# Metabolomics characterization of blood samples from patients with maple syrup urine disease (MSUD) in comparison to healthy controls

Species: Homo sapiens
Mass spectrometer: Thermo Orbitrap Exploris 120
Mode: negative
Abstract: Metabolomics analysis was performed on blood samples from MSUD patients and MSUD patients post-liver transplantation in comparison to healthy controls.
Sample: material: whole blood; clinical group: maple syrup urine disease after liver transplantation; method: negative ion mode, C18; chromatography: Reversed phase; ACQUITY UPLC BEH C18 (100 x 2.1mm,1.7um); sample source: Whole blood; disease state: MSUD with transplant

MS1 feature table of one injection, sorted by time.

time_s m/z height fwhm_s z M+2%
220 551.2953 7.3e4 2 2 -
220 206.0504 6.8e4 6 - -
220 477.2145 6.5e4 4 - -
220 601.2850 6.2e4 4 2 -
220 581.2876 5.4e5 4 2 -
220 611.2981 7.1e4 4 2 -
220 482.2546 2.7e5 4 2 -
220 117.0194 1.5e5 5 - -
220 597.2826 1.2e5 4 2 -
220 595.3035 9.3e4 4 - -
220 602.2928 7.1e4 4 2 -
220 380.8230 6.8e4 2 - -
221 378.2415 3.6e5 5 1 -
221 380.2572 2.2e5 4 - -
221 200.9451 1.6e5 4 - -
221 306.0766 1.6e5 4 - -
221 594.2955 1.2e5 3 2 -
221 358.8410 9.1e4 3 - -
221 610.2902 9.0e4 2 - -
221 132.0302 6.2e4 4 - -
221 196.8854 6.0e4 3 - -
221 216.9094 1.8e5 2 - -
221 194.9275 1.2e5 2 - -
221 598.7921 6.0e4 4 - -
221 243.0874 7.5e4 3 - -
221 603.3007 6.8e4 5 - -
221 181.9377 6.7e4 4 - -
222 282.9483 1.1e5 5 - -
222 492.2197 7.4e4 5 2 -
222 147.0299 7.3e4 5 - -
222 189.0404 6.7e4 3 - -
222 175.0206 6.9e5 7 - -
222 218.0141 3.7e5 5 - -
222 188.0399 2.5e5 8 - -
222 173.0279 2.3e5 6 - -
222 187.0436 9.1e4 6 - -
222 318.8582 8.3e4 3 - -
222 207.0467 7.0e4 7 - -
222 522.2379 6.5e4 5 - -
222 133.0142 5.9e4 6 - -
222 174.0242 6.1e5 6 - -
222 219.0104 3.5e5 5 - -
222 262.0210 1.1e5 5 - -
222 233.0261 1.0e5 5 - -
222 189.0362 2.4e5 7 - -
222 232.0297 9.1e4 5 - -
222 263.0174 6.1e4 4 - -
223 217.0177 1.1e5 6 - -
223 177.0020 6.7e4 5 - -
223 217.0140 1.2e5 5 - -
223 246.0089 1.2e5 5 - -
223 201.0057 1.2e5 4 - -
223 103.0037 8.9e4 6 - -
223 203.9976 6.5e4 5 - -
224 202.9984 6.4e5 5 - -
224 202.0020 4.9e5 5 - -
224 204.9940 8.9e4 5 - -
224 216.0177 8.8e4 5 - -
224 88.9880 3.9e5 7 - -
224 247.0053 1.3e5 4 - -
224 144.0330 7.5e4 5 - -
224 113.0220 6.1e4 12 - -
225 130.0172 1.7e5 9 - -
225 345.0156 6.9e4 13 - -
225 387.0262 6.8e4 11 - -
225 131.0136 2.3e5 8 - -
225 233.0089 1.1e5 6 - -
225 232.0126 8.2e4 6 - -
225 263.0126 6.5e4 14 - -
226 218.9933 4.1e5 8 - -
226 200.8589 2.8e5 13 - -
226 163.0398 2.4e5 6 - -
226 162.0435 1.7e5 6 - -
226 148.0278 1.1e5 8 - -
226 144.0330 7.1e4 3 - -
226 217.0004 6.2e4 8 - -
226 217.9969 2.9e5 8 - -
226 96.9696 6.0e4 10 - -
226 305.0232 1.1e5 11 - -
226 145.9651 6.4e4 2 - -
226 230.8695 8.8e4 13 - -
227 116.9286 4.9e5 5 - -
227 149.0242 1.5e5 8 - -
227 246.9812 7.2e4 12 - -
228 143.9915 1.1e5 18 - -
228 206.9004 7.1e4 12 - -
229 80.9168 6.7e5 5 - -
229 99.0064 7.5e4 29 - -
230 116.9286 7.0e5 3 - -
230 204.9425 4.1e5 17 - -
231 162.8935 1.5e5 8 - -
232 100.9336 4.8e5 5 - -
232 134.8947 1.9e5 2 - -
232 159.9392 3.8e5 13 - -
233 89.0244 4.2e5 2 - -
233 120.0316 3.7e5 2 - -
234 89.0244 3.9e5 1 - -
234 80.9168 6.4e5 1 - -
235 130.9442 3.6e5 8 - -
235 134.8947 2.7e5 3 - -
235 120.0316 3.6e5 2 - -
235 204.9425 3.5e5 8 - -
235 159.8939 1.4e5 8 - -
236 147.9589 1.5e5 3 - -
237 80.9168 6.6e5 3 - -
237 162.8935 2.4e5 6 - -
237 160.8928 1.6e5 4 - -
237 159.8939 1.5e5 2 - -
239 89.0244 3.8e5 2 - -
239 134.8949 2.0e5 1 - -
239 235.9737 3.1e5 11 - -
239 160.8928 1.9e5 2 - -
239 159.8939 1.6e5 2 - -
239 147.9588 1.4e5 1 - -
240 100.9336 3.6e5 4 - -
241 80.9168 6.5e5 4 - -
241 159.8939 1.8e5 1 - -
241 89.0244 3.7e5 3 - -
241 120.0316 3.6e5 5 - -
241 158.8932 9.8e4 11 - -
241 156.8949 1.6e5 20 - -
242 162.8935 2.7e5 20 - -
242 136.8917 9.9e4 7 - -
242 159.9392 3.3e5 19 - -
242 147.9589 1.5e5 4 - -
242 164.8955 1.2e5 12 - -
242 204.9040 6.0e4 26 - -
243 235.9737 3.6e5 2 - -
243 89.0244 3.7e5 2 - -
243 130.9442 3.3e5 4 - -
243 78.9189 6.5e5 6 - -
243 80.9168 6.4e5 1 - -
243 120.0316 3.7e5 4 - -
243 159.8939 1.8e5 6 - -
245 160.8928 1.8e5 12 - -
245 80.9168 6.6e5 2 - -
245 161.8941 1.1e5 25 - -
245 100.9336 3.7e5 4 - -
246 89.0244 3.7e5 1 - -
246 235.9737 4.4e5 3 - -
246 66.0098 1.6e5 5 - -
247 78.9189 6.3e5 3 - -
247 120.0316 3.5e5 3 - -
247 80.9168 6.5e5 2 - -
247 147.9588 1.5e5 3 - -
248 159.8939 1.6e5 2 - -
248 78.9189 6.3e5 4 - -
249 147.9589 1.6e5 5 - -
249 159.8939 1.5e5 3 - -
249 100.9336 3.1e5 2 - -
249 80.9168 6.7e5 2 - -
249 120.0316 3.6e5 1 - -
250 134.8947 3.6e5 31 - -
250 100.9336 3.2e5 2 - -
250 136.8917 1.2e5 18 - -
251 120.0316 3.5e5 2 - -
251 66.0098 1.6e5 2 - -
251 235.9737 6.3e5 5 - -
252 187.0099 6.1e4 12 1 -
252 80.9168 6.4e5 1 - -
252 160.8928 1.4e5 2 - -
252 159.8939 1.3e5 3 - -
252 156.8949 1.2e5 15 - -
253 147.9589 1.5e5 2 - -
253 80.9168 6.8e5 1 - -
254 130.9442 2.7e5 1 - -
254 145.9652 6.5e4 1 - -
255 201.0256 2.3e5 45 - -
255 120.0316 3.6e5 1 - -
255 100.9336 2.8e5 2 - -
256 80.9168 6.6e5 3 - -
256 200.8589 1.1e5 21 - -
256 130.9442 2.7e5 2 - -
256 93.0207 2.2e5 4 - -
256 177.9682 1.1e5 10 - -
256 204.9424 7.2e4 2 - -
256 120.0316 3.5e5 1 - -
256 236.9713 2.8e5 10 - -
257 66.0098 1.6e5 4 - -
257 93.0207 2.3e5 2 - -
257 161.8941 6.2e4 16 - -
257 100.9336 2.8e5 2 - -
257 130.9442 2.5e5 2 - -
258 159.8939 9.9e4 4 - -
258 204.9425 7.5e4 11 - -
258 80.9168 6.9e5 2 - -
258 120.0316 3.6e5 2 - -
259 217.0031 4.2e5 6 - -
259 114.9341 8.0e4 27 - -
259 80.9168 6.5e5 1 - -
260 100.9336 2.6e5 1 - -
260 147.9589 1.6e5 8 - -
260 177.9682 1.4e5 3 - -
260 93.0207 2.2e5 1 - -
260 217.0031 5.2e5 2 - -
260 114.9341 8.2e4 2 - -
261 236.9713 3.8e5 4 - -
261 120.0316 3.7e5 5 - -
262 100.9336 2.6e5 3 - -
262 93.0207 2.2e5 3 - -
262 66.0098 1.7e5 3 - -
262 78.9189 6.5e5 5 - -
262 177.9682 1.8e5 4 - -
263 217.0031 6.0e5 2 - -
263 236.9713 4.6e5 2 - -
263 117.9288 1.8e5 2 - -
263 147.9589 1.7e5 3 - -
264 80.9168 7.0e5 5 - -
264 93.0207 2.3e5 2 - -
265 78.9189 6.5e5 2 - -
265 147.9588 1.6e5 2 - -
266 80.9168 6.7e5 4 - -
266 114.9341 9.6e4 6 - -
266 100.9336 2.4e5 15 - -
266 78.9189 6.6e5 2 - -
266 66.0098 1.7e5 2 - -
268 66.0098 1.6e5 2 - -
268 217.0031 7.6e5 5 - -
269 80.9168 7.0e5 4 - -
269 78.9189 6.5e5 1 - -
269 177.9682 2.7e5 6 - -
269 147.9589 1.6e5 2 - -
269 120.0316 3.6e5 3 - -
272 80.9168 6.6e5 1 - -
272 120.0316 3.8e5 2 - -
272 159.9392 3.1e5 10 - -
272 145.9647 5.9e4 3 - -
272 93.0207 2.3e5 9 - -
272 117.9287 2.3e5 9 - -
273 66.0098 1.7e5 7 - -
273 147.9589 1.6e5 5 - -
273 118.9269 7.3e4 7 - -
273 80.9168 6.6e5 3 - -
273 145.9651 6.6e4 2 - -
274 134.0347 8.7e4 11 - -
274 78.9189 6.6e5 5 - -
274 134.8947 2.6e5 4 - -
275 120.0316 3.7e5 2 - -
275 117.9287 2.5e5 2 - -
275 147.9589 1.6e5 2 - -
275 159.9392 3.1e5 3 - -
275 66.0098 1.7e5 2 - -
275 145.9652 6.3e4 2 - -
276 221.9580 3.3e5 13 - -
276 114.9341 1.2e5 10 - -
276 121.0156 9.3e4 33 - -
276 134.8947 2.2e5 2 - -
277 174.9547 1.4e5 11 - -
277 120.0316 3.5e5 1 - -
278 78.9189 6.6e5 4 - -
278 174.9547 1.3e5 1 - -
279 159.9392 3.3e5 4 - -
279 120.0316 3.7e5 2 - -
279 66.0098 1.8e5 5 - -
280 225.1245 3.4e5 17 - -
280 118.9269 6.7e4 5 - -
280 117.9287 2.7e5 5 - -
280 78.9189 6.5e5 3 - -
280 120.0316 3.8e5 2 - -
281 89.0244 3.5e5 10 - -
282 80.9168 6.8e5 2 - -
282 159.9392 3.2e5 3 - -
282 174.9547 1.8e5 6 - -
282 147.9589 1.7e5 7 - -
282 130.9442 1.2e5 3 - -
283 80.9168 7.0e5 2 - -
283 93.0207 2.3e5 8 - -
283 134.0346 7.7e4 1 - -
283 176.9703 7.2e4 15 - -
283 117.9287 2.8e5 4 - -
283 78.9189 6.5e5 3 - -
283 66.0098 1.7e5 4 - -
284 120.0316 3.8e5 3 - -
285 221.9580 4.4e5 11 - -
285 134.8947 2.0e5 8 - -
285 118.9269 7.0e4 4 - -
285 159.9392 3.3e5 3 - -
285 127.0013 1.9e5 3 - -
285 80.9168 6.5e5 2 - -
285 120.0316 3.7e5 3 - -
285 147.9588 1.6e5 4 - -
286 78.9189 6.6e5 2 - -
286 130.9442 9.7e4 4 - -
287 80.9168 7.0e5 10 - -
287 78.9189 6.8e5 4 - -
287 161.0455 1.4e5 78 - -
287 121.0156 9.5e4 2 - -
287 118.9269 9.0e4 11 - -
287 191.9838 6.4e4 16 - -
288 147.9589 1.7e5 5 - -
288 93.0207 2.3e5 1 - -
289 93.0207 2.4e5 2 - -
290 120.0316 3.9e5 8 - -
290 225.1245 3.3e5 7 - -
290 130.9442 9.1e4 7 - -
291 100.9336 2.0e5 1 - -
292 221.9580 4.9e5 5 - -
292 66.0098 1.7e5 1 - -
293 174.9547 2.0e5 2 - -
293 100.9336 2.0e5 6 - -
293 176.9501 7.5e4 25 - -
293 78.9189 6.5e5 4 - -
293 66.0098 1.7e5 3 - -
293 141.0169 6.8e5 1 - -
295 117.9287 3.0e5 5 - -
295 216.8539 6.1e5 3 - -
296 78.9189 6.3e5 3 - -
296 221.9580 5.3e5 5 - -
296 117.9287 3.1e5 2 - -
296 120.0317 3.1e5 2 - -
296 174.9547 1.9e5 1 - -
297 118.9269 8.2e4 3 - -
297 80.9168 6.7e5 1 - -
297 121.0156 8.2e4 3 - -
298 80.9168 6.5e5 2 - -
298 117.9287 2.9e5 4 - -
299 158.9392 4.5e5 3 - -
299 78.9189 6.3e5 2 - -
